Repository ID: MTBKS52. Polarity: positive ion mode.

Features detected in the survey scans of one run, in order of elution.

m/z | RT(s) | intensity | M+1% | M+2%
689.617 | 1053 | 2.4e1 | - | -
542.535 | 1053 | 2.4e1 | - | -
541.510 | 1053 | 2.3e1 | - | -
509.447 | 1053 | 2.0e1 | - | -
634.578 | 1053 | 7.1e1 | - | -
1021.568 | 1053 | 5.4e1 | - | -
676.622 | 1053 | 4.9e1 | - | -
534.468 | 1053 | 4.5e1 | - | -
591.512 | 1053 | 3.5e1 | - | -
563.492 | 1053 | 2.9e1 | - | -
550.499 | 1054 | 5.8e1 | - | -
590.529 | 1054 | 5.6e1 | - | -
526.497 | 1054 | 4.4e1 | - | -
704.645 | 1054 | 4.2e1 | - | -
1022.555 | 1054 | 3.4e1 | - | -
506.428 | 1054 | 2.4e1 | - | -
621.571 | 1054 | 4.5e1 | - | -
182.187 | 1054 | 3.5e1 | - | -
570.551 | 1054 | 2.5e1 | - | -
587.497 | 1054 | 2.3e1 | - | -
547.448 | 1055 | 3.1e1 | - | -
562.497 | 1055 | 5.3e1 | - | -
486.229 | 1055 | 4.7e1 | - | -
574.488 | 1055 | 4.1e1 | - | -
215.123 | 1055 | 2.7e1 | - | -
525.488 | 1055 | 2.4e1 | - | -
712.608 | 1055 | 2.2e1 | - | -
462.121 | 1055 | 1.8e1 | - | -
468.419 | 1055 | 1.5e1 | - | -
273.159 | 1056 | 5.2e1 | - | -
186.144 | 1056 | 4.2e1 | - | -
591.528 | 1056 | 2.8e1 | - | -
532.452 | 1056 | 1.9e1 | - | -
636.595 | 1056 | 6.1e1 | - | -
105.960 | 1056 | 4.3e1 | - | -
572.482 | 1056 | 2.8e1 | - | -
326.860 | 1056 | 2.7e1 | - | -
726.623 | 1056 | 1.8e1 | - | -
217.097 | 1056 | 1.5e1 | - | -
606.545 | 1057 | 6.1e1 | - | -
102.133 | 1057 | 4.6e1 | - | -
722.362 | 1057 | 2.2e1 | - | -
469.307 | 1057 | 1.5e1 | - | -
1022.575 | 1057 | 3.7e1 | - | -
558.460 | 1057 | 1.8e1 | - | -
672.600 | 1058 | 3.6e1 | - | -
552.504 | 1058 | 5.3e1 | - | -
802.718 | 1058 | 4.9e1 | - | -
401.916 | 1059 | 4.7e1 | - | -
666.771 | 1059 | 4.0e1 | - | -
522.472 | 1059 | 2.6e1 | - | -
938.686 | 1059 | 4.3e1 | 42 | -
595.560 | 1059 | 3.6e1 | - | -
1346.586 | 1059 | 2.8e1 | - | -
841.738 | 1059 | 2.7e1 | - | -
530.801 | 1059 | 2.6e1 | - | -
1076.676 | 1059 | 1.6e1 | - | -
840.762 | 1059 | 1.5e1 | - | -
1042.711 | 1060 | 8.7e1 | - | -
741.818 | 1060 | 6.5e1 | - | -
605.854 | 1060 | 5.7e1 | - | -
674.603 | 1060 | 4.2e1 | - | -
705.775 | 1060 | 1.7e1 | - | -
1654.515 | 1060 | 1.6e1 | - | -
821.473 | 1060 | 6.5e1 | - | -
610.574 | 1060 | 5.7e1 | - | -
1006.666 | 1060 | 4.4e1 | - | -
1013.728 | 1060 | 4.1e1 | - | -
1278.602 | 1060 | 3.0e1 | - | -
734.741 | 1061 | 5.4e1 | - | -
564.503 | 1061 | 5.3e1 | - | -
870.707 | 1061 | 5.1e1 | 30 | -
473.202 | 1061 | 3.6e1 | - | -
622.406 | 1061 | 3.3e1 | - | -
563.484 | 1061 | 3.2e1 | - | -
1217.687 | 1061 | 3.0e1 | - | -
706.678 | 1061 | 2.0e1 | - | -
716.623 | 1061 | 1.9e1 | - | -
1110.690 | 1061 | 7.7e1 | - | -
273.156 | 1061 | 4.5e1 | - | -
658.574 | 1061 | 4.3e1 | - | -
441.274 | 1061 | 3.7e1 | - | -
1149.710 | 1061 | 3.7e1 | - | -
583.551 | 1061 | 2.6e1 | - | -
809.800 | 1062 | 6.4e1 | - | -
1022.556 | 1062 | 3.2e1 | - | -
631.534 | 1062 | 2.9e1 | - | -
1181.635 | 1062 | 1.5e1 | - | -
673.835 | 1062 | 6.3e1 | - | -
1246.653 | 1062 | 5.0e1 | - | -
1314.638 | 1062 | 3.8e1 | - | -
593.540 | 1062 | 2.8e1 | - | -
599.483 | 1062 | 2.4e1 | - | -
639.626 | 1062 | 2.1e1 | - | -
601.511 | 1062 | 1.9e1 | - | -
974.736 | 1063 | 8.5e1 | - | -
536.473 | 1063 | 4.9e1 | - | -
672.586 | 1063 | 4.8e1 | - | -
1081.714 | 1063 | 4.1e1 | - | -
540.519 | 1063 | 3.7e1 | - | -
686.597 | 1063 | 3.0e1 | - | -
446.872 | 1063 | 2.8e1 | - | -
242.921 | 1063 | 2.3e1 | - | -
1023.588 | 1063 | 2.2e1 | - | -
945.753 | 1063 | 4.8e1 | - | -
938.701 | 1063 | 4.6e1 | - | -
609.570 | 1063 | 3.2e1 | - | -
581.549 | 1063 | 2.8e1 | - | -
675.602 | 1063 | 2.7e1 | - | -
553.512 | 1063 | 2.5e1 | - | -
572.484 | 1063 | 2.4e1 | - | -
431.899 | 1063 | 2.2e1 | - | -
338.322 | 1063 | 2.2e1 | - | -
730.679 | 1063 | 1.9e1 | - | -
650.602 | 1064 | 6.4e1 | - | -
877.769 | 1064 | 5.6e1 | - | -
714.633 | 1064 | 2.4e1 | - | -
469.896 | 1064 | 8.0e1 | - | -
605.861 | 1064 | 5.4e1 | - | -
802.718 | 1064 | 5.0e1 | - | -
546.455 | 1064 | 3.2e1 | - | -
703.811 | 1064 | 2.8e1 | - | -
533.444 | 1064 | 2.1e1 | - | -
545.431 | 1064 | 1.7e1 | - | -
907.746 | 1064 | 1.6e1 | - | -
662.609 | 1065 | 6.6e1 | 46 | -
566.522 | 1065 | 6.0e1 | 59 | -
548.472 | 1065 | 4.1e1 | - | -
534.463 | 1065 | 3.7e1 | - | -
508.455 | 1065 | 2.5e1 | - | -
509.452 | 1065 | 2.1e1 | - | -
584.457 | 1065 | 1.7e1 | - | -
608.568 | 1065 | 7.0e1 | - | -
590.516 | 1065 | 6.1e1 | 43 | -
582.549 | 1065 | 5.5e1 | - | -
616.532 | 1065 | 5.4e1 | 43 | -
554.524 | 1065 | 5.3e1 | - | -
588.500 | 1065 | 4.6e1 | - | -
607.551 | 1065 | 3.9e1 | - | -
623.589 | 1065 | 3.9e1 | - | -
704.646 | 1065 | 3.3e1 | - | -
1450.585 | 1065 | 3.0e1 | - | -
508.444 | 1065 | 2.9e1 | - | -
563.498 | 1065 | 2.6e1 | - | -
547.463 | 1065 | 2.6e1 | - | -
606.556 | 1066 | 7.3e1 | - | -
618.546 | 1066 | 6.6e1 | - | -
550.504 | 1066 | 5.8e1 | - | -
673.841 | 1066 | 4.5e1 | - | -
690.640 | 1066 | 4.2e1 | - | -
560.472 | 1066 | 3.6e1 | - | -
553.506 | 1066 | 2.7e1 | - | -
496.458 | 1066 | 2.5e1 | - | -
523.474 | 1066 | 2.0e1 | - | -
728.636 | 1066 | 1.9e1 | - | -
592.536 | 1067 | 7.9e1 | - | -
634.582 | 1067 | 7.5e1 | 53 | -
564.514 | 1067 | 6.0e1 | - | -
674.601 | 1067 | 4.8e1 | - | -
644.565 | 1067 | 4.8e1 | - | -
676.624 | 1067 | 4.8e1 | - | -
273.159 | 1067 | 4.3e1 | - | -
666.762 | 1067 | 3.5e1 | - | -
605.538 | 1067 | 3.3e1 | - | -
706.643 | 1067 | 2.9e1 | - | -
597.579 | 1067 | 2.4e1 | - | -
504.415 | 1067 | 1.7e1 | - | -
632.570 | 1067 | 6.1e1 | - | -
646.573 | 1067 | 5.9e1 | - | -
568.544 | 1067 | 5.8e1 | - | -
660.595 | 1067 | 5.6e1 | - | -
542.518 | 1067 | 2.7e1 | - | -
304.962 | 1067 | 1.6e1 | - | -
101.076 | 1068 | 7.0e1 | - | -
540.505 | 1068 | 4.3e1 | - | -
635.579 | 1068 | 3.8e1 | - | -
678.644 | 1068 | 6.0e1 | - | -
102.037 | 1069 | 8.8e1 | - | -
547.161 | 1069 | 7.0e1 | - | -
450.237 | 1069 | 2.9e1 | - | -
402.779 | 1070 | 3.3e1 | - | -
137.971 | 1070 | 6.2e1 | - | -
126.968 | 1070 | 4.8e1 | - | -
451.216 | 1070 | 3.9e1 | - | -
274.854 | 1071 | 7.4e1 | - | -
420.767 | 1071 | 3.3e1 | - | -
130.012 | 1071 | 2.8e1 | - | -
359.792 | 1071 | 2.4e1 | - | -
124.961 | 1072 | 3.0e1 | - | -
165.986 | 1072 | 7.4e1 | - | -
253.898 | 1073 | 4.8e1 | - | -
429.715 | 1073 | 2.6e1 | - | -
214.891 | 1073 | 2.5e1 | - | -
314.811 | 1073 | 2.5e1 | - | -
217.855 | 1073 | 2.2e1 | - | -
139.467 | 1073 | 1.9e1 | - | -
213.884 | 1073 | 8.8e1 | - | -
253.903 | 1073 | 6.6e1 | - | -
425.741 | 1073 | 5.4e1 | - | -
174.954 | 1074 | 5.0e1 | - | -
358.800 | 1074 | 3.1e1 | - | -
133.932 | 1074 | 2.5e1 | - | -
112.962 | 1074 | 5.5e1 | - | -
140.959 | 1075 | 3.9e1 | - | -
262.849 | 1075 | 2.6e1 | - | -
156.969 | 1076 | 5.4e1 | - | -
299.891 | 1076 | 4.2e1 | - | -
110.526 | 1076 | 2.9e1 | - | -
109.026 | 1076 | 1.7e1 | - | -
304.877 | 1076 | 4.1e1 | - | -
421.772 | 1076 | 2.3e1 | - | -
127.459 | 1076 | 1.5e1 | - | -
126.964 | 1077 | 4.1e1 | - | -
110.523 | 1077 | 2.9e1 | - | -
163.994 | 1077 | 1.7e1 | - | -
169.978 | 1077 | 5.8e1 | - | -
453.752 | 1077 | 4.4e1 | - | -
111.523 | 1077 | 1.9e1 | - | -
139.970 | 1078 | 7.3e1 | - | -
144.986 | 1078 | 2.9e1 | - | -
127.968 | 1078 | 1.6e1 | - | -
147.970 | 1078 | 6.3e1 | - | -
287.880 | 1078 | 6.2e1 | - | -
114.972 | 1079 | 6.1e1 | - | -
293.840 | 1079 | 2.7e1 | - | -
285.871 | 1079 | 1.5e1 | - | -
125.478 | 1079 | 1.9e1 | - | -
159.969 | 1080 | 6.4e1 | - | -
165.452 | 1080 | 2.7e1 | - | -
117.941 | 1080 | 2.5e1 | - | -
259.876 | 1080 | 3.7e1 | - | -
133.978 | 1080 | 1.6e1 | - | -
310.842 | 1081 | 4.3e1 | - | -
146.976 | 1081 | 1.9e1 | - | -
459.727 | 1081 | 1.5e1 | - | -
234.941 | 1082 | 7.5e1 | - | -
303.872 | 1082 | 4.5e1 | - | -
185.920 | 1082 | 2.1e1 | - | -
455.748 | 1082 | 1.9e1 | - | -
260.869 | 1082 | 1.8e1 | - | -
142.965 | 1083 | 7.6e1 | - | -
408.759 | 1083 | 3.8e1 | - | -
125.473 | 1083 | 1.9e1 | - | -
183.990 | 1083 | 1.5e1 | - | -
114.971 | 1083 | 7.8e1 | - | -
414.723 | 1083 | 4.2e1 | - | -
153.001 | 1083 | 2.2e1 | - | -
234.945 | 1084 | 7.3e1 | - | -
305.851 | 1084 | 3.0e1 | - | -
155.987 | 1084 | 2.2e1 | - | -
140.958 | 1084 | 2.0e1 | - | -
293.839 | 1084 | 3.9e1 | - | -
165.448 | 1084 | 3.6e1 | - | -
241.881 | 1084 | 3.5e1 | - | -
270.885 | 1084 | 1.9e1 | - | -
193.920 | 1085 | 7.9e1 | - | -
110.526 | 1085 | 2.2e1 | - | -
338.825 | 1085 | 3.5e1 | - | -
410.763 | 1085 | 3.0e1 | - | -
111.976 | 1086 | 7.8e1 | - | -
100.511 | 1086 | 1.8e1 | - | -
285.877 | 1086 | 1.5e1 | - | -
276.885 | 1087 | 2.1e1 | - | -
156.977 | 1087 | 2.5e1 | - | -
287.882 | 1088 | 7.6e1 | - | -
259.875 | 1089 | 3.6e1 | - | -
306.866 | 1089 | 1.6e1 | - | -
244.869 | 1089 | 1.5e1 | - | -
310.842 | 1090 | 3.1e1 | - | -
139.967 | 1091 | 6.9e1 | - | -
408.768 | 1092 | 3.5e1 | - | -
247.865 | 1092 | 1.6e1 | - | -
139.970 | 1092 | 6.8e1 | - | -
112.963 | 1093 | 3.7e1 | - | -
145.936 | 1093 | 3.7e1 | - | -
100.513 | 1093 | 1.9e1 | - | -
149.957 | 1093 | 1.9e1 | - | -
186.958 | 1095 | 5.5e1 | - | -
193.918 | 1096 | 5.1e1 | - | -
276.884 | 1096 | 2.5e1 | - | -
145.958 | 1096 | 2.2e1 | - | -
310.836 | 1097 | 3.0e1 | - | -
154.995 | 1098 | 3.6e1 | - | -
287.883 | 1099 | 3.9e1 | - | -
263.863 | 1099 | 3.6e1 | - | -
275.881 | 1099 | 1.5e1 | - | -
130.015 | 1100 | 1.6e1 | - | -
157.998 | 1101 | 2.0e1 | - | -
140.963 | 1101 | 1.8e1 | - | -
159.969 | 1101 | 4.1e1 | - | -
158.005 | 1101 | 2.1e1 | - | -
112.961 | 1101 | 1.8e1 | - | -
117.940 | 1102 | 2.5e1 | - | -
259.877 | 1102 | 2.2e1 | - | -
334.858 | 1102 | 1.8e1 | - | -
111.023 | 1102 | 1.9e1 | - | -
114.968 | 1104 | 3.3e1 | - | -
112.966 | 1104 | 2.0e1 | - | -
117.943 | 1105 | 2.4e1 | - | -
118.947 | 1105 | 3.6e1 | - | -
241.881 | 1105 | 2.3e1 | - | -
263.861 | 1106 | 2.8e1 | - | -
186.957 | 1108 | 5.2e1 | - | -
135.948 | 1109 | 1.8e1 | - | -
139.967 | 1110 | 4.7e1 | - | -
145.934 | 1110 | 4.1e1 | - | -
158.006 | 1110 | 1.5e1 | - | -
263.864 | 1112 | 2.2e1 | - | -
287.882 | 1113 | 1.8e1 | - | -
241.878 | 1116 | 1.9e1 | - | -
100.937 | 1116 | 2.2e1 | - | -
145.938 | 1118 | 5.0e1 | - | -
246.861 | 1118 | 2.7e1 | - | -
408.773 | 1119 | 2.2e1 | - | -
193.919 | 1119 | 2.1e1 | - | -
118.948 | 1120 | 7.6e1 | - | -
114.972 | 1121 | 2.3e1 | - | -
117.941 | 1121 | 4.0e1 | - | -
186.961 | 1122 | 3.3e1 | - | -
241.878 | 1122 | 1.8e1 | - | -
263.849 | 1122 | 2.1e1 | - | -
186.956 | 1124 | 3.2e1 | - | -
100.941 | 1126 | 2.3e1 | - | -
146.942 | 1128 | 2.6e1 | - | -
146.938 | 1128 | 2.5e1 | - | -
193.918 | 1131 | 1.9e1 | - | -
186.957 | 1131 | 2.9e1 | - | -
142.967 | 1134 | 2.8e1 | - | -
100.939 | 1135 | 2.3e1 | - | -
159.970 | 1136 | 1.6e1 | - | -
139.965 | 1136 | 2.8e1 | - | -
107.956 | 1137 | 2.9e1 | - | -
258.880 | 1138 | 2.6e1 | - | -
154.966 | 1138 | 1.6e1 | - | -
135.948 | 1139 | 3.8e1 | - | -
145.935 | 1141 | 4.8e1 | - | -
143.962 | 1141 | 4.1e1 | - | -
193.921 | 1144 | 1.5e1 | - | -
117.940 | 1145 | 4.6e1 | - | -
142.967 | 1145 | 2.0e1 | - | -
135.950 | 1147 | 3.9e1 | - | -
263.858 | 1147 | 1.5e1 | - | -
118.946 | 1148 | 6.4e1 | - | -
158.966 | 1150 | 6.6e1 | - | -
142.964 | 1151 | 2.2e1 | - | -
139.968 | 1151 | 2.3e1 | - | -
146.939 | 1153 | 2.9e1 | - | -
186.953 | 1153 | 2.3e1 | - | -
182.965 | 1153 | 1.6e1 | - | -
163.940 | 1154 | 2.0e1 | - | -
139.963 | 1154 | 1.8e1 | - | -
117.938 | 1157 | 4.1e1 | - | -
142.962 | 1158 | 1.9e1 | - | -
100.939 | 1160 | 1.8e1 | - | -
182.966 | 1162 | 1.7e1 | - | -
263.859 | 1162 | 2.3e1 | - | -
117.941 | 1164 | 4.7e1 | - | -
146.939 | 1166 | 2.1e1 | - | -
143.965 | 1167 | 2.9e1 | - | -
